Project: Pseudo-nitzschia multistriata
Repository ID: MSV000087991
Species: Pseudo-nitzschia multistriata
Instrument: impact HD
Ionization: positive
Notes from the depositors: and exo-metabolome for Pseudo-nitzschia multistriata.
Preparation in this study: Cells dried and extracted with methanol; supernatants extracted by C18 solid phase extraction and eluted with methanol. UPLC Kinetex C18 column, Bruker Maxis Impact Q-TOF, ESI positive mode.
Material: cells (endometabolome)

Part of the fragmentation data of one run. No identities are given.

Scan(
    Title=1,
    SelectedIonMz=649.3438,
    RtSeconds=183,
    mzs=[121.0637, 135.0813, 145.0161, 147.0838, 149.0995, 159.0853, 163.0296, 173.1030, 205.1695, 215.1553, 216.1584, 233.1675, 234.1712, 325.2231],
    intensities=[17, 38, 14, 14, 34, 16, 15, 16, 19, 81, 16, 100, 18, 25]
)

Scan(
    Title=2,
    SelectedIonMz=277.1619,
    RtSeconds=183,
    mzs=[91.0085, 105.0289, 117.0313, 129.0334, 137.0253, 155.0522, 159.0488, 178.0493, 179.0578, 191.0594, 205.0761, 215.1190, 218.0870, 233.1097],
    intensities=[12, 22, 15, 12, 100, 13, 28, 14, 15, 18, 14, 23, 18, 27]
)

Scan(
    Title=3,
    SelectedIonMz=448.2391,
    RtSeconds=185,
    mzs=[81.0233, 91.0121, 93.0268, 95.0427, 107.0444, 109.0610, 119.0476, 133.0661, 135.0825, 149.1003, 159.0495, 276.2177, 307.2112, 308.2145],
    intensities=[10, 8, 11, 10, 8, 12, 8, 11, 15, 12, 10, 13, 100, 15]
)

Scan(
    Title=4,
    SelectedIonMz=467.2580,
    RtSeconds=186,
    mzs=[79.0081, 84.9837, 90.9955, 91.0104, 96.9862, 105.0291, 119.0475, 127.0019, 131.0494, 133.0657, 145.0674, 147.0832, 184.0455, 305.1958],
    intensities=[39, 65, 41, 92, 66, 100, 38, 52, 51, 99, 39, 37, 56, 71]
)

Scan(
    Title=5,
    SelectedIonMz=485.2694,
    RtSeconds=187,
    mzs=[91.0107, 93.0266, 105.0293, 119.0472, 121.0635, 131.0496, 133.0655, 135.0813, 145.0673, 147.0833, 157.0695, 171.0869, 213.1394, 231.1520],
    intensities=[33, 21, 48, 43, 46, 52, 100, 37, 49, 89, 30, 54, 97, 78]
)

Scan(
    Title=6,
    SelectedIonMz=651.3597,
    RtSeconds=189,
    mzs=[95.0431, 109.0609, 121.0633, 123.0788, 135.0816, 137.0977, 151.1152, 161.1015, 163.0291, 217.1714, 218.1738, 235.1838, 236.1873, 309.2268],
    intensities=[19, 15, 13, 12, 23, 18, 16, 13, 17, 88, 17, 100, 17, 39]
)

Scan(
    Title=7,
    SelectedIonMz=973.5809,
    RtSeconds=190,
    mzs=[135.0816, 147.0837, 149.0995, 205.1694, 215.1552, 216.1587, 233.1678, 234.1714, 251.1807, 307.2112, 325.2232, 326.2267, 469.2741, 492.3049],
    intensities=[23, 7, 21, 14, 61, 11, 100, 15, 9, 32, 52, 11, 18, 11]
)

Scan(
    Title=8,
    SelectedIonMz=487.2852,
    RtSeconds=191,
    mzs=[93.0267, 121.0634, 131.0493, 133.0651, 135.0814, 145.0673, 147.0834, 149.0994, 159.0853, 173.1031, 184.0452, 205.1702, 215.1553, 233.1677],
    intensities=[24, 32, 24, 26, 76, 27, 25, 63, 36, 27, 47, 24, 100, 87]
)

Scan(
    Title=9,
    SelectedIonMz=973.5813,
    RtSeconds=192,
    mzs=[121.0636, 135.0815, 147.0838, 149.0995, 159.0854, 173.1030, 205.1698, 215.1552, 216.1592, 233.1678, 234.1712, 307.2114, 325.2231, 326.2274],
    intensities=[7, 22, 7, 18, 6, 6, 13, 59, 10, 100, 16, 11, 43, 8]
)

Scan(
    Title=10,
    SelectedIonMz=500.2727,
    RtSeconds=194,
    mzs=[91.0105, 93.0266, 105.0292, 124.9616, 131.0492, 145.0679, 159.0855, 184.0457, 185.0494, 186.0509, 187.0529, 328.2483, 359.2472, 360.2484],
    intensities=[11, 13, 10, 10, 19, 12, 11, 100, 62, 60, 25, 18, 47, 13]
)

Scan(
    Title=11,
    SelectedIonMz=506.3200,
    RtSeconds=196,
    mzs=[86.0512, 104.0667, 109.0629, 123.0787, 124.9626, 133.0653, 135.0833, 147.0854, 184.0452, 185.0487, 217.1705, 235.1837, 309.2264, 506.3195],
    intensities=[5, 19, 5, 6, 11, 5, 5, 4, 100, 7, 19, 18, 5, 9]
)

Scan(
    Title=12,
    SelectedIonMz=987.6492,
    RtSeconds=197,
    mzs=[104.0660, 184.0461, 361.2602, 362.2670, 385.2629, 476.3110, 494.3193, 495.3236, 496.3253, 502.2852, 511.2805, 520.3342, 568.3405, 987.6417],
    intensities=[14, 40, 27, 10, 11, 5, 100, 31, 7, 19, 6, 8, 5, 5]
)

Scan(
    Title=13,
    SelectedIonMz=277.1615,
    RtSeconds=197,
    mzs=[81.0242, 91.0092, 105.0287, 109.0253, 111.0024, 117.0311, 119.0474, 125.0226, 137.0244, 138.0288, 149.0613, 157.0698, 161.0647, 191.0582],
    intensities=[15, 5, 7, 15, 4, 6, 6, 5, 100, 8, 5, 4, 9, 6]
)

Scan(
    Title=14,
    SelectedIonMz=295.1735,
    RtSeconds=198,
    mzs=[81.0229, 95.0425, 105.0283, 109.0247, 119.0476, 121.0655, 133.0658, 135.0452, 137.0246, 138.0276, 145.0669, 149.0638, 151.0780, 293.1926],
    intensities=[9, 6, 7, 8, 9, 4, 5, 14, 100, 7, 5, 5, 29, 9]
)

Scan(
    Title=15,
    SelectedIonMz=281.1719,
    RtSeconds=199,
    mzs=[91.0107, 105.0294, 119.0467, 128.0251, 129.0332, 131.0496, 142.0427, 143.0514, 155.0536, 156.0613, 157.0687, 159.0490, 169.0709, 183.0885],
    intensities=[69, 86, 70, 70, 61, 95, 67, 80, 61, 99, 80, 100, 78, 68]
)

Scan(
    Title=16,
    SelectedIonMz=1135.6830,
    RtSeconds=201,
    mzs=[104.0654, 184.0449, 190.9733, 333.2306, 520.3369, 559.2562, 560.2592, 561.3022, 562.3051, 568.3382, 569.3461, 570.3541, 597.2325, 621.2409],
    intensities=[10, 46, 7, 9, 10, 100, 21, 92, 26, 29, 9, 11, 8, 5]
)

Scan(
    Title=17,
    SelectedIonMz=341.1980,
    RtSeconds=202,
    mzs=[91.0110, 105.0289, 119.0474, 129.0332, 131.0495, 143.0513, 156.0616, 157.0688, 159.0489, 160.0524, 169.0711, 171.0870, 197.1060, 281.1723],
    intensities=[6, 7, 12, 8, 40, 9, 10, 10, 100, 11, 6, 8, 7, 12]
)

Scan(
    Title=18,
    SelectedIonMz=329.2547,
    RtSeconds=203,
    mzs=[81.0240, 95.0420, 107.0444, 109.0617, 121.0636, 123.0785, 135.0813, 149.0997, 186.1939, 187.1990, 219.1853, 237.2006, 326.3642, 327.3670],
    intensities=[20, 30, 13, 18, 29, 13, 31, 16, 24, 22, 17, 14, 31, 100]
)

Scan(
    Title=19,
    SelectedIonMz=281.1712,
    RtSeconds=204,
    mzs=[105.0290, 119.0474, 128.0261, 131.0504, 133.0656, 141.0366, 142.0446, 143.0506, 156.0614, 157.0690, 169.0708, 184.0955, 193.0721, 233.1105],
    intensities=[49, 47, 64, 54, 41, 41, 68, 50, 100, 74, 96, 55, 61, 41]
)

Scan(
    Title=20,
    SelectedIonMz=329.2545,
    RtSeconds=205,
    mzs=[81.0236, 93.0271, 95.0428, 97.0581, 98.9417, 107.0460, 121.0631, 135.0813, 186.1937, 187.1964, 219.1863, 237.1982, 326.3644, 327.3677],
    intensities=[13, 9, 19, 10, 20, 12, 23, 29, 29, 11, 12, 10, 40, 100]
)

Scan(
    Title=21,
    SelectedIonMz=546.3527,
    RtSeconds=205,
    mzs=[86.0517, 95.0430, 104.0661, 123.0792, 124.9627, 184.0454, 185.0481, 211.1813, 258.0905, 285.2252, 286.2292, 325.2192, 528.3403, 546.3528],
    intensities=[5, 1, 19, 1, 6, 100, 6, 8, 2, 12, 3, 1, 3, 10]
)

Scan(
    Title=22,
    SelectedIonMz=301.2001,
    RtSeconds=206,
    mzs=[91.0105, 105.0291, 107.0453, 117.0319, 119.0477, 129.0325, 131.0490, 133.0642, 143.0507, 145.0663, 147.0834, 159.0849, 173.1024, 301.1985],
    intensities=[46, 38, 37, 75, 38, 46, 100, 35, 30, 68, 33, 49, 34, 41]
)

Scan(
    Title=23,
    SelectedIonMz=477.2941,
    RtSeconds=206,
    mzs=[105.0295, 109.0250, 119.0482, 135.0445, 143.0515, 145.0672, 149.0639, 157.0692, 159.0488, 160.0528, 197.0701, 212.0950, 237.1058, 309.2279],
    intensities=[15, 19, 15, 19, 18, 24, 15, 19, 100, 14, 15, 25, 23, 47]
)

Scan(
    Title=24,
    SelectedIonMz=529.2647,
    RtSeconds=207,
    mzs=[85.0561, 95.0426, 109.0613, 111.0766, 123.0795, 137.0976, 193.1685, 211.1809, 212.1845, 229.1940, 247.2053, 285.2250, 286.2286, 303.2376],
    intensities=[6, 11, 9, 5, 6, 5, 5, 60, 12, 11, 5, 100, 20, 9]
)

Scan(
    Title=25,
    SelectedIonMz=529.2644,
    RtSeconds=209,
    mzs=[85.0561, 95.0428, 109.0612, 111.0770, 123.0796, 137.0969, 190.9737, 193.1682, 211.1811, 212.1846, 229.1938, 285.2246, 286.2285, 303.2370],
    intensities=[6, 11, 9, 4, 5, 4, 5, 4, 63, 10, 9, 100, 18, 10]
)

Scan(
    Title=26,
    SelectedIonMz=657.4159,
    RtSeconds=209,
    mzs=[109.0610, 121.0634, 145.0678, 147.0469, 149.0632, 157.0697, 183.0877, 184.0460, 197.1050, 215.1188, 225.1039, 595.2543, 623.2506, 655.2779],
    intensities=[77, 16, 16, 16, 100, 14, 15, 14, 15, 40, 15, 17, 28, 74]
)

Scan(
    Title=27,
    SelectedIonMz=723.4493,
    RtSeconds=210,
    mzs=[109.0608, 133.0657, 137.0616, 145.0678, 149.0628, 161.0657, 184.0458, 187.0841, 191.0793, 213.1023, 215.1184, 440.2854, 441.2877, 723.4503],
    intensities=[100, 25, 41, 31, 90, 28, 84, 24, 31, 27, 28, 100, 31, 43]
)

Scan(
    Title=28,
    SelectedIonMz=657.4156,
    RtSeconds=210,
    mzs=[109.0609, 121.0631, 135.0451, 145.0670, 147.0467, 149.0627, 157.0695, 159.0489, 197.1063, 215.1184, 279.1568, 563.2261, 623.2482, 655.2761],
    intensities=[97, 20, 20, 23, 22, 100, 20, 18, 21, 33, 22, 26, 22, 32]
)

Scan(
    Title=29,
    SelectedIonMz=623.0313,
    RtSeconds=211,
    mzs=[289.9256, 331.9389, 351.9467, 393.9605, 413.9676, 415.9640, 455.9810, 457.9768, 475.9873, 477.9838, 540.0029, 541.0054, 558.0139, 623.0316],
    intensities=[5, 9, 5, 15, 11, 10, 15, 5, 18, 33, 85, 9, 29, 100]
)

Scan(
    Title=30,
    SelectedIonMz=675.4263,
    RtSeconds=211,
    mzs=[109.0611, 135.0441, 137.0612, 145.0675, 149.0635, 157.0691, 159.0484, 159.0854, 161.0653, 184.0458, 215.1194, 593.2377, 625.2654, 641.2620],
    intensities=[100, 24, 28, 40, 79, 29, 32, 30, 31, 60, 33, 33, 36, 44]
)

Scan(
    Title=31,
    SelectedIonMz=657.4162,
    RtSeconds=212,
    mzs=[109.0612, 119.0473, 121.0632, 145.0675, 147.0474, 149.0629, 157.0689, 169.0715, 197.1054, 215.1184, 225.1038, 281.1717, 293.1731, 427.2554],
    intensities=[62, 14, 18, 18, 32, 100, 12, 13, 21, 37, 14, 13, 12, 16]
)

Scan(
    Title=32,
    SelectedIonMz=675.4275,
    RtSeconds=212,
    mzs=[109.0610, 121.0635, 147.0468, 149.0629, 161.0646, 184.0452, 197.1050, 404.1874, 492.2088, 549.2126, 581.2388, 613.2656, 641.2614, 642.2647],
    intensities=[86, 21, 19, 100, 18, 30, 23, 27, 23, 19, 34, 42, 87, 41]
)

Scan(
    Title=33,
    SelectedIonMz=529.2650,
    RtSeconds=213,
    mzs=[85.0565, 95.0424, 109.0611, 123.0795, 137.0971, 190.9733, 193.1672, 211.1809, 212.1839, 229.1935, 247.2062, 285.2248, 286.2282, 303.2365],
    intensities=[5, 12, 10, 5, 7, 7, 5, 68, 12, 10, 6, 100, 17, 11]
)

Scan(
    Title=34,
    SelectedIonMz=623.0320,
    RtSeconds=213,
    mzs=[289.9258, 331.9391, 351.9477, 393.9609, 413.9673, 415.9631, 455.9807, 475.9867, 477.9831, 540.0018, 541.0032, 558.0129, 593.2386, 623.0314],
    intensities=[5, 10, 6, 17, 9, 10, 16, 19, 31, 82, 8, 29, 5, 100]
)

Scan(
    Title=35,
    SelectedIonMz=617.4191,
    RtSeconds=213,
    mzs=[331.9424, 393.9603, 455.9778, 475.9875, 477.9839, 540.0019, 542.1907, 543.1984, 544.2002, 558.0121, 560.2000, 575.2264, 576.2278, 601.2069],
    intensities=[12, 19, 17, 14, 36, 100, 22, 85, 30, 30, 26, 97, 35, 27]
)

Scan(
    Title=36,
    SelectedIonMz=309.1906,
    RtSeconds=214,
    mzs=[81.0240, 109.0249, 109.0613, 111.0046, 121.0648, 135.0445, 137.0247, 138.0278, 147.0839, 149.0630, 151.0434, 151.0792, 152.0818, 307.2118],
    intensities=[7, 7, 4, 5, 5, 6, 100, 10, 6, 5, 5, 38, 6, 6]
)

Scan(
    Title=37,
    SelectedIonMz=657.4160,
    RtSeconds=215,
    mzs=[109.0612, 149.0628, 513.1722, 525.2103, 547.2322, 555.1858, 556.1879, 574.2391, 601.2296, 602.2311, 603.2347, 623.2510, 629.2246, 655.2790],
    intensities=[12, 9, 5, 17, 6, 23, 10, 9, 100, 34, 6, 9, 28, 15]
)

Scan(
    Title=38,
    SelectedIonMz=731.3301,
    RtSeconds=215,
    mzs=[184.0454, 548.2374, 565.2400, 579.2596, 580.2662, 581.2693, 603.2240, 607.2549, 635.2514, 636.2547, 667.2774, 668.2795, 699.3028, 731.3312],
    intensities=[43, 16, 13, 17, 56, 25, 14, 15, 100, 43, 54, 25, 18, 24]
)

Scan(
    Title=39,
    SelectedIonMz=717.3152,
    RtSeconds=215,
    mzs=[184.0453, 194.9742, 251.1441, 281.1109, 547.4705, 565.2406, 580.2692, 581.2618, 653.2595, 678.4539, 683.2768, 685.2852, 687.2639, 715.4573],
    intensities=[100, 18, 20, 15, 35, 19, 29, 21, 18, 19, 22, 51, 16, 16]
)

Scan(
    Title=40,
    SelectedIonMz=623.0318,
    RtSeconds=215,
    mzs=[393.9608, 415.9642, 455.9808, 475.9891, 477.9833, 535.2311, 536.2335, 540.0035, 541.0063, 547.2310, 558.0146, 563.2267, 607.2548, 623.0327],
    intensities=[16, 10, 18, 20, 34, 36, 13, 88, 12, 16, 27, 12, 21, 100]
)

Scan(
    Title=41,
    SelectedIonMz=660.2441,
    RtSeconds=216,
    mzs=[184.0453, 513.1729, 525.2097, 526.2136, 527.1979, 555.1854, 556.1893, 557.1868, 586.2053, 601.2292, 602.2316, 603.2308, 604.2319, 629.2250],
    intensities=[12, 13, 26, 13, 9, 25, 12, 6, 8, 100, 53, 24, 6, 7]
)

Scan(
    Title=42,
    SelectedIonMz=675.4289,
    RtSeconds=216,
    mzs=[109.0614, 121.0638, 133.0649, 135.0456, 145.0682, 147.0466, 149.0630, 157.0698, 171.0870, 184.0454, 197.1061, 215.1188, 343.1172, 641.2615],
    intensities=[74, 14, 16, 19, 16, 13, 43, 16, 14, 100, 15, 13, 25, 16]
)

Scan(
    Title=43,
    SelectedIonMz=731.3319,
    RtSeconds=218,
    mzs=[184.0452, 515.2031, 516.2096, 548.2383, 575.2280, 579.2579, 580.2656, 581.2700, 607.2531, 635.2509, 636.2554, 667.2769, 668.2819, 699.3021],
    intensities=[79, 12, 16, 13, 19, 15, 34, 17, 17, 100, 40, 30, 16, 13]
)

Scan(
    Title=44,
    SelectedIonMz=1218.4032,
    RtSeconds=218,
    mzs=[532.1710, 533.1763, 534.1751, 549.1748, 550.1772, 551.1780, 567.1866, 591.1866, 592.1892, 609.1983, 609.2720, 610.2003, 611.1985, 627.2083],
    intensities=[27, 24, 12, 100, 53, 26, 16, 31, 18, 47, 23, 28, 12, 19]
)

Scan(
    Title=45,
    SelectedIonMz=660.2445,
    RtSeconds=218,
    mzs=[109.0612, 145.0664, 147.0470, 149.0630, 157.0689, 184.0461, 215.1197, 525.2086, 526.2128, 557.2374, 558.2431, 601.2294, 602.2335, 603.2311],
    intensities=[54, 18, 16, 40, 14, 14, 15, 30, 13, 38, 21, 100, 40, 18]
)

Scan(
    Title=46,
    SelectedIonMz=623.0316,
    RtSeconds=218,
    mzs=[289.9258, 331.9394, 351.9472, 393.9612, 413.9683, 415.9630, 455.9808, 457.9762, 475.9880, 477.9839, 540.0032, 541.0051, 558.0140, 623.0319],
    intensities=[7, 11, 10, 22, 13, 12, 19, 7, 24, 35, 97, 12, 34, 100]
)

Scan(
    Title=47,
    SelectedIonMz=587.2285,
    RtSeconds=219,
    mzs=[177.0981, 455.2159, 482.2028, 483.2119, 484.2188, 485.2223, 511.2080, 512.2124, 527.2048, 528.2086, 543.2354, 544.2415, 558.0138, 587.2279],
    intensities=[7, 6, 4, 15, 7, 4, 19, 7, 12, 4, 14, 5, 4, 100]
)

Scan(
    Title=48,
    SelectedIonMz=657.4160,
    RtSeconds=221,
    mzs=[109.0615, 149.0629, 293.1113, 311.1231, 577.2062, 587.2280, 592.2325, 593.2396, 595.2867, 607.2544, 608.2573, 609.2711, 623.2542, 655.3128],
    intensities=[26, 22, 10, 8, 12, 13, 10, 8, 12, 55, 24, 12, 14, 100]
)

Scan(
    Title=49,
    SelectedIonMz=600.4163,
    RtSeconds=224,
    mzs=[109.0617, 121.0631, 133.0647, 157.0695, 181.0936, 184.0460, 495.2342, 521.2169, 539.2250, 540.2302, 541.2336, 553.2783, 571.2539, 597.2689],
    intensities=[8, 8, 9, 9, 9, 8, 13, 14, 100, 40, 13, 10, 15, 8]
)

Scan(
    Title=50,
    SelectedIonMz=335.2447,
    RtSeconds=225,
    mzs=[95.0423, 107.0451, 109.0245, 109.0613, 123.0426, 133.0654, 135.0454, 137.0609, 149.0635, 149.0998, 151.0788, 152.0828, 303.2166, 335.2448],
    intensities=[11, 9, 7, 12, 9, 7, 20, 10, 8, 8, 100, 12, 14, 62]
)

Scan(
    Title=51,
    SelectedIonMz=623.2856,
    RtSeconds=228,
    mzs=[331.9371, 351.9508, 393.9621, 413.9681, 415.9646, 455.9810, 457.9780, 475.9879, 477.9825, 540.0029, 541.0055, 558.0159, 561.2488, 623.2889],
    intensities=[8, 8, 17, 14, 14, 18, 6, 20, 34, 100, 13, 35, 11, 17]
)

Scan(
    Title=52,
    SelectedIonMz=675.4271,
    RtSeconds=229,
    mzs=[109.0615, 121.0630, 133.0663, 145.0674, 149.0625, 159.0499, 161.0647, 171.0867, 173.0667, 179.0782, 184.0458, 213.1035, 231.1128, 595.3787],
    intensities=[100, 21, 23, 31, 78, 37, 32, 30, 31, 21, 43, 35, 23, 22]
)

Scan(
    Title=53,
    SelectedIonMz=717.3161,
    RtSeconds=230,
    mzs=[565.2437, 581.2385, 582.2431, 596.2623, 597.2706, 598.2728, 599.2788, 624.2603, 641.2606, 683.2708, 684.2734, 685.2858, 715.3008, 717.3131],
    intensities=[7, 23, 14, 21, 42, 20, 7, 8, 10, 24, 9, 11, 100, 35]
)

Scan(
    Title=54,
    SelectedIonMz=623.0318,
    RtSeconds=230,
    mzs=[477.2231, 492.2451, 521.2172, 535.2317, 536.2386, 537.2430, 538.2543, 540.0030, 565.2426, 581.2751, 607.2559, 608.2623, 609.2660, 623.0322],
    intensities=[20, 11, 16, 14, 64, 21, 38, 22, 23, 14, 16, 100, 29, 51]
)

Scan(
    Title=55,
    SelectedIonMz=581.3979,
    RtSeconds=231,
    mzs=[109.0613, 115.0476, 119.0466, 133.0636, 145.0672, 157.0695, 185.1024, 195.0926, 207.0914, 209.1079, 221.1094, 223.1260, 251.1597, 581.3962],
    intensities=[100, 36, 36, 37, 46, 57, 26, 27, 31, 59, 34, 34, 39, 34]
)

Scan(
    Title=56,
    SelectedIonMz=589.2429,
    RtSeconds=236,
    mzs=[447.2105, 459.2111, 460.2185, 461.2260, 487.2433, 492.2462, 505.2186, 533.2510, 534.2543, 561.2462, 564.2347, 565.2780, 575.2626, 589.2429],
    intensities=[5, 4, 12, 9, 3, 4, 11, 100, 9, 3, 6, 6, 3, 3]
)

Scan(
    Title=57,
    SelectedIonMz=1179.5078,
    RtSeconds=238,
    mzs=[587.2282, 588.2308, 589.2346, 590.2380, 591.2557, 592.2648, 593.2742, 594.2776, 595.2792],
    intensities=[30, 19, 10, 3, 2, 1, 100, 34, 7]
)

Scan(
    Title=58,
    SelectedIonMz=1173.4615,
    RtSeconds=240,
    mzs=[587.2280, 588.2313, 589.2350, 590.2379, 593.2744, 594.2780, 639.2815],
    intensities=[100, 36, 7, 2, 29, 5, 1]
)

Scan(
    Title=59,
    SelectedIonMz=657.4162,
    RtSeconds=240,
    mzs=[109.0612, 119.0475, 137.0608, 145.0675, 149.0631, 155.0740, 157.0692, 159.0488, 159.0858, 171.0874, 195.0903, 197.1061, 209.1074, 215.1197],
    intensities=[86, 43, 40, 54, 100, 59, 59, 59, 57, 39, 43, 45, 42, 43]
)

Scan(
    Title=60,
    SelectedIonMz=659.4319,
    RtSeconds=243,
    mzs=[494.2612, 510.2584, 511.2651, 537.2476, 538.2528, 553.2787, 581.2752, 582.2779, 597.2709, 598.2758, 613.3029, 614.3062, 625.2667, 626.2703],
    intensities=[16, 22, 26, 58, 40, 28, 44, 21, 72, 45, 100, 43, 74, 30]
)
